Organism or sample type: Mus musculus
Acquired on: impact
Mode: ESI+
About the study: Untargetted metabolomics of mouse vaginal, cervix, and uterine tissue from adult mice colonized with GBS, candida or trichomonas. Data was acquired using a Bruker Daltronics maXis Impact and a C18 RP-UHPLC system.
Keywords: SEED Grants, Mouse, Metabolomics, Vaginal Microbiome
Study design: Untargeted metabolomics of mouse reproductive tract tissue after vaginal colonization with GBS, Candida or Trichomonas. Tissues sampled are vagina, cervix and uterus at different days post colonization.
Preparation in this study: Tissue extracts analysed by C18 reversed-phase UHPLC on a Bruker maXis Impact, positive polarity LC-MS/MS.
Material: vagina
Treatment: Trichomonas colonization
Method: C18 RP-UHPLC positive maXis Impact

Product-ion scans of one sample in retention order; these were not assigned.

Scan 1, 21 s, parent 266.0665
m/z	Abundance
136.0619	58
136.9293	16
137.0455	100
154.9431	19
172.9536	19
181.9746	5
183.0156	6
190.9635	26
234.9571	5

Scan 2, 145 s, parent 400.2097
m/z	Abundance
110.0722	100
129.1005	60
178.1325	43
223.1555	82
251.1528	84

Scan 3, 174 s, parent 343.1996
m/z	Abundance
101.0234	4
102.0910	5
123.1166	22
145.0502	52
202.1071	100
203.1069	4
228.1252	9

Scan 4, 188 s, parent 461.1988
m/z	Abundance
89.0583	3
119.0495	2
213.0714	3
459.1839	45
461.1996	100

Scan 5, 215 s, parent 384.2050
m/z	Abundance
89.0603	11
177.1100	13
277.0927	10
381.7000	8
382.2055	14
384.2038	100

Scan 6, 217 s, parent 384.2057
m/z	Abundance
72.0818	3
156.1382	16
178.1203	20
183.1496	24
205.1307	100
206.1346	3

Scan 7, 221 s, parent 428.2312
m/z	Abundance
123.1151	6
133.0854	9
144.0742	7
177.1124	4
196.0809	3
202.1077	4
251.0805	3
277.1008	4
403.2080	5
425.2219	29
425.7217	10
426.2347	8
428.2327	100

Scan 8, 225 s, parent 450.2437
m/z	Abundance
89.0594	4
99.0434	5
123.1187	4
133.0838	3
144.0757	3
155.0691	7
177.1136	3
233.0713	4
251.0818	3
447.2348	25
447.7372	13
448.2360	5
450.2455	100

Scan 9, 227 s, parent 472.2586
m/z	Abundance
89.0606	7
102.0929	5
123.1168	6
133.0842	6
144.0781	4
155.0718	3
177.1149	5
403.1961	4
447.2372	4
469.1960	3
469.2480	22
469.7483	13
470.2471	5
472.2584	100

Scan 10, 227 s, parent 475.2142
m/z	Abundance
102.0899	7
362.8649	4
403.1972	5
472.2578	100
472.7604	70
473.2566	24
475.2174	33

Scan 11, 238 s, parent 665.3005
m/z	Abundance
86.0957	3
110.0712	3
129.1033	4
622.0275	11
663.2851	3
665.3019	100

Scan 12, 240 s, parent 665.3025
m/z	Abundance
86.0975	5
129.1012	5
622.0361	12
623.0403	4
663.2856	4
665.2983	100

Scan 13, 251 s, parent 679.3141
m/z	Abundance
86.0984	5
110.0718	4
120.0818	7
129.1044	3
679.3153	100

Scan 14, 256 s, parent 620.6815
m/z	Abundance
269.9347	4
289.9439	7
329.9598	4
331.9525	9
351.9592	8
353.9571	5
393.9713	19
413.9757	13
415.9730	13
455.9866	14
457.9851	4
475.9932	22
477.9894	39
478.9921	4
540.0070	100
541.0095	11
558.0169	33
559.0212	5

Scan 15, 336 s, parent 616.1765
m/z	Abundance
475.9900	1
477.9889	1
498.1495	1
540.0047	2
543.1434	1
555.1687	3
556.1649	1
557.0447	1
557.0947	2
557.1647	30
558.0172	1
558.1661	14
559.1676	3
614.1853	7
616.1774	100

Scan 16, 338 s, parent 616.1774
m/z	Abundance
498.1521	1
555.1705	3
556.1732	1
557.1642	31
558.1663	12
559.1700	3
614.1814	7
616.1781	100

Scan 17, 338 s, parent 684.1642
m/z	Abundance
498.1535	7
521.1420	48
522.1428	14
539.1467	5
540.1469	5
579.1406	8
580.1460	6
592.1737	5
594.1710	45
595.1696	25
612.1744	9
613.1846	8
638.1624	7
639.1680	5
654.1757	9
656.1703	100
657.1724	45
658.1749	10

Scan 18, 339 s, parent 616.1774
m/z	Abundance
498.1510	1
543.1462	1
555.1688	3
556.1714	1
557.1642	34
558.1667	13
559.1702	2
614.1823	7
616.1777	100

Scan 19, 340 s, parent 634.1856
m/z	Abundance
500.1337	7
557.1608	11
573.1579	5
588.1893	5
604.1755	8
614.1803	7
616.1799	100
617.1819	31
618.1877	9
632.1737	53
634.1830	7

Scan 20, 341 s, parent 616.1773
m/z	Abundance
498.1512	1
543.1470	1
555.1689	2
556.1712	1
557.1640	32
558.1666	13
559.1689	2
614.1823	7
616.1777	100

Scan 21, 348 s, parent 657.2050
m/z	Abundance
557.1629	12
558.1665	4
614.1793	6
615.1779	2
616.1776	100
617.1807	41
618.1819	8

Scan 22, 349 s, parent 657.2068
m/z	Abundance
557.1639	12
558.1693	4
614.1818	7
615.1842	3
616.1782	100
617.1808	44
618.1854	8

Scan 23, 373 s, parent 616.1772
m/z	Abundance
104.1077	1
393.9691	1
475.9944	1
498.1504	2
509.2015	1
540.0031	2
543.1467	2
555.1650	2
557.0757	1
557.1002	2
557.1639	32
558.0260	1
558.1647	13
559.1716	3
572.1555	1
573.1477	1
614.1762	7
616.1770	100

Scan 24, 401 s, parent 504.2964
m/z	Abundance
102.0886	9
104.1075	14
142.0818	5
184.0724	8
283.2625	100
284.2654	19
365.2052	5
366.2062	8
380.3156	7
504.3003	22

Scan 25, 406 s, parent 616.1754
m/z	Abundance
411.1755	5
477.9909	7
540.0107	10
555.1700	5
557.1658	29
558.1625	13
614.1772	12
614.3365	10
616.1770	100

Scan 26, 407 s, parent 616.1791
m/z	Abundance
411.1847	3
477.9987	4
540.0063	11
555.1657	3
557.1655	32
558.0140	4
558.1652	15
614.1782	8
616.1775	100

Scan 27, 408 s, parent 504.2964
m/z	Abundance
86.0956	3
102.0937	9
104.1078	4
142.0854	2
184.0748	3
222.0400	5
283.1832	2
283.2630	100
284.2673	30
285.2719	3
380.3141	8
381.3266	4
504.2981	38

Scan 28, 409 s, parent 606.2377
m/z	Abundance
142.9361	5
184.0731	7
204.0275	18
283.2639	100
284.2662	19
285.2700	4
340.3246	13
341.3352	3
476.2371	4
482.2519	40
483.2563	9
606.2356	36

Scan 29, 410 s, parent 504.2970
m/z	Abundance
102.0917	10
283.2632	100
284.2664	23
380.3148	6
504.2966	24

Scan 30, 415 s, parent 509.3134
m/z	Abundance
134.0576	4
206.0707	7
234.0408	5
283.2634	15
284.2662	7
285.2713	5
370.3326	4
507.2980	24
509.3145	100

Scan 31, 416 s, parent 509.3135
m/z	Abundance
188.0619	3
234.0400	2
283.2608	7
339.2890	4
507.2953	21
509.3132	100

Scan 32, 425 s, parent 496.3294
m/z	Abundance
132.0942	6
145.0981	5
150.1146	5
242.1513	7
297.2773	100
298.2843	13

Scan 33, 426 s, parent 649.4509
m/z	Abundance
184.0731	13
562.3293	3
618.1671	4
647.1823	7
649.4504	100

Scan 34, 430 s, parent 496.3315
m/z	Abundance
184.0710	3
212.0585	2
230.0718	5
244.0872	3
268.1700	2
283.2611	17
284.2689	4
297.2785	100
298.2823	20
299.2864	3
309.2801	2
416.3596	3
496.3292	7

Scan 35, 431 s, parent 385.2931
m/z	Abundance
283.2662	30
284.2705	7
385.2913	100

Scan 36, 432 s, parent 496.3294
m/z	Abundance
184.0724	7
230.0688	6
242.1581	5
283.2631	100
284.2668	22
297.2786	72
298.2830	14
299.2844	3
416.3747	3
496.3267	12

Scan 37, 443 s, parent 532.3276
m/z	Abundance
102.0910	9
311.2937	100
312.2983	30
313.3013	4
408.3508	4
532.3286	42

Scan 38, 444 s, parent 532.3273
m/z	Abundance
102.0920	22
311.2936	100
312.3002	25
331.2135	5
408.3517	11
532.3281	51

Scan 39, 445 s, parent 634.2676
m/z	Abundance
142.9380	5
184.0740	2
204.0287	12
311.2943	100
312.2984	19
313.2987	2
368.3509	13
369.3568	3
510.2844	34
511.2902	9
512.2860	3
634.2679	37

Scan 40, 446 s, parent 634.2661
m/z	Abundance
142.9363	6
184.0712	4
204.0030	2
204.0290	22
311.2944	100
312.2963	27
313.3051	3
368.3523	20
369.3554	4
370.3614	3
510.2838	42
511.2896	12
512.2772	3
634.2672	45

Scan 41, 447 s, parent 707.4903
m/z	Abundance
184.0730	28
311.2944	7
398.2429	2
504.2607	3
628.2471	5
707.4911	100

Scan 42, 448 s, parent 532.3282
m/z	Abundance
102.0914	10
222.0392	2
311.2938	100
312.2970	24
313.2980	2
408.3441	8
409.3477	2
532.3279	36

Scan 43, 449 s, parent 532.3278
m/z	Abundance
102.0909	12
222.0399	2
311.2943	100
312.2972	25
313.3019	2
408.3454	8
532.3287	32

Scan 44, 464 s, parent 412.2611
m/z	Abundance
184.0736	4
311.2928	100
312.2968	13
337.2015	6
410.2419	8
412.2603	26

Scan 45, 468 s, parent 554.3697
m/z	Abundance
158.9636	3
337.1989	3
554.3716	100

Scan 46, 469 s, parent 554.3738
m/z	Abundance
299.1975	3
554.3701	100

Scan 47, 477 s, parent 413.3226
m/z	Abundance
311.2936	43
312.2974	8
313.2975	2
413.3234	100

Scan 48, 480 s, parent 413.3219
m/z	Abundance
311.2937	25
312.2965	4
413.3221	100

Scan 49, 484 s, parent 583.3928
m/z	Abundance
184.0719	1
447.2966	1
519.2561	2
583.3916	100

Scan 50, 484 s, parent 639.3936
m/z	Abundance
184.0727	5
283.2615	11
585.2927	3
637.3752	14
639.3901	100

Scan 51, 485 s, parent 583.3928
m/z	Abundance
313.2072	1
389.2493	2
583.3929	100

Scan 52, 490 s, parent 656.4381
m/z	Abundance
519.2632	6
616.1663	9
653.4005	11
656.4398	100

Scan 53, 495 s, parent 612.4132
m/z	Abundance
216.9208	2
255.2329	10
256.2363	3
283.2653	11
311.2862	2
389.2404	2
612.4140	100

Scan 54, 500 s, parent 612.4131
m/z	Abundance
255.2308	21
256.2305	4
283.2605	22
284.2621	3
447.2947	2
609.3154	2
609.3749	2
612.4120	100

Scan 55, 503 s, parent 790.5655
m/z	Abundance
124.9998	3
146.9808	7
184.0717	100
185.0755	5
585.5210	4
603.5281	4
605.5502	14
606.5491	8
607.5024	6
731.4935	16
732.4974	8
733.5159	3
787.5177	2
788.6152	4
790.5699	12

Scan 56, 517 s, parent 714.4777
m/z	Abundance
123.1159	6
184.0730	100
313.2684	4
337.2732	6
575.5001	59
576.4991	20
577.5045	8
655.4525	7
714.4792	97

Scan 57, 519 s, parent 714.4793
m/z	Abundance
86.0972	4
109.1006	5
146.9812	6
158.9653	4
184.0710	100
185.0720	5
226.9496	5
575.5009	55
576.5005	16
577.5154	11
655.4645	6
714.4833	73

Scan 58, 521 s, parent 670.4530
m/z	Abundance
184.0707	2
226.9500	2
233.1694	2
389.2501	2
447.2957	2
505.3220	2
667.4261	2
668.4268	1
670.4544	100

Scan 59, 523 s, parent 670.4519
m/z	Abundance
129.9860	1
184.0733	1
226.9492	1
311.2577	1
389.2588	1
447.2829	1
505.3361	2
563.3685	2
667.4287	1
670.4529	100

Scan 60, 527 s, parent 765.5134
m/z	Abundance
146.9795	4
164.0061	3
184.0714	100
185.0748	5
577.5178	5
623.4957	2
625.5129	5
627.5292	3
705.4745	3
765.5121	20

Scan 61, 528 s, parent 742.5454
m/z	Abundance
86.0976	3
146.9805	2
164.0062	4
184.0712	100
185.0745	5
239.2416	2
306.2775	2
535.5134	2
601.5159	30
602.5160	15
603.5249	11
604.5375	3
605.4836	4
681.4736	5
682.4816	2
703.4564	9
740.5432	6

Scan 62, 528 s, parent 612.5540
m/z	Abundance
227.1954	4
255.2289	100
256.2340	19
257.2372	3
283.2597	99
284.2672	19
311.2967	6
312.2945	6
610.7249	47
612.5480	34

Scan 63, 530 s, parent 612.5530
m/z	Abundance
227.1984	9
255.1682	3
255.2291	100
256.2323	13
283.2614	77
284.2636	17
311.2943	5
610.7291	36
612.5534	31

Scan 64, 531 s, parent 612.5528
m/z	Abundance
200.9474	3
227.1969	6
252.8722	4
255.2296	100
256.2342	12
283.2605	89
284.2631	20
311.2919	8
610.7303	17
612.5515	37

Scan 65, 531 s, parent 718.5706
m/z	Abundance
124.9983	2
184.0715	100
185.0747	6
226.9495	2
575.5009	9
576.5013	4
577.5147	3
718.5707	6

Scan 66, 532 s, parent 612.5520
m/z	Abundance
184.0728	3
216.9232	4
227.1962	9
255.2291	93
256.2330	22
257.2347	2
283.2609	100
284.2659	21
285.2689	3
311.2841	5
557.1640	4
610.7263	6
612.5483	29

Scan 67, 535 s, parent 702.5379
m/z	Abundance
184.0721	48
185.0764	3
226.9486	4
279.2684	2
313.2729	4
339.2861	14
340.2903	4
699.3455	3
699.4727	100
699.9743	79
700.4768	36
700.9761	13

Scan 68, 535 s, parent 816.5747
m/z	Abundance
86.0946	3
146.9803	11
184.0716	100
185.0729	10
611.5331	5
612.5397	3
627.5356	4
628.5325	6
629.5464	3
633.5132	10
634.5200	4
757.5078	27
758.5078	12
759.5043	4
814.5472	3
816.5661	28

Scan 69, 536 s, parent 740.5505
m/z	Abundance
124.9998	3
146.9799	13
184.0713	100
185.0746	5
535.5023	13
557.4965	4
599.5038	3
601.5137	25
602.5172	9
681.4127	4
681.4771	26
682.4774	14
683.4753	5
737.4901	7
737.8138	8
738.1475	5
738.4894	5
740.5482	22

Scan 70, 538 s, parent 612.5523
m/z	Abundance
227.1988	4
255.1785	3
255.2290	92
256.2334	19
283.2606	100
284.2623	21
311.2928	12
329.2359	7
612.5511	41

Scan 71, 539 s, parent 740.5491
m/z	Abundance
86.0960	4
146.9807	18
164.0063	4
184.0712	100
263.2354	3
535.5016	7
536.5040	3
557.4885	4
601.5136	22
602.5219	9
603.5339	5
681.4778	23
682.4794	11
683.4827	3
737.4835	5
737.8149	3
738.4772	4
740.5481	24

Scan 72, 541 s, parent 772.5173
m/z	Abundance
120.9648	3
124.9989	3
164.0084	4
184.0710	100
185.0742	8
226.9492	6
362.9290	2
628.5377	2
629.5412	3
729.4719	5
730.4807	3
769.4744	6
769.5840	4
770.4817	3
772.5195	35

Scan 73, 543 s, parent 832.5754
m/z	Abundance
146.9807	11
184.0711	100
185.0739	7
207.9943	8
627.5280	4
646.4902	6
649.5129	9
650.5168	5
651.5287	7
769.4689	4
770.4694	5
773.5071	7
774.5048	3
776.5977	4
829.5441	5
830.5479	11
831.0437	8
832.5769	13

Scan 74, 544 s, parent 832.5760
m/z	Abundance
86.0956	5
146.9789	15
184.0714	100
185.0747	5
207.9949	10
645.4785	4
646.4791	5
649.5104	10
650.5185	4
651.5323	6
770.4745	3
773.5018	9
774.5084	4
776.5873	3
829.5460	5
830.5503	8
831.0387	6
832.5750	17
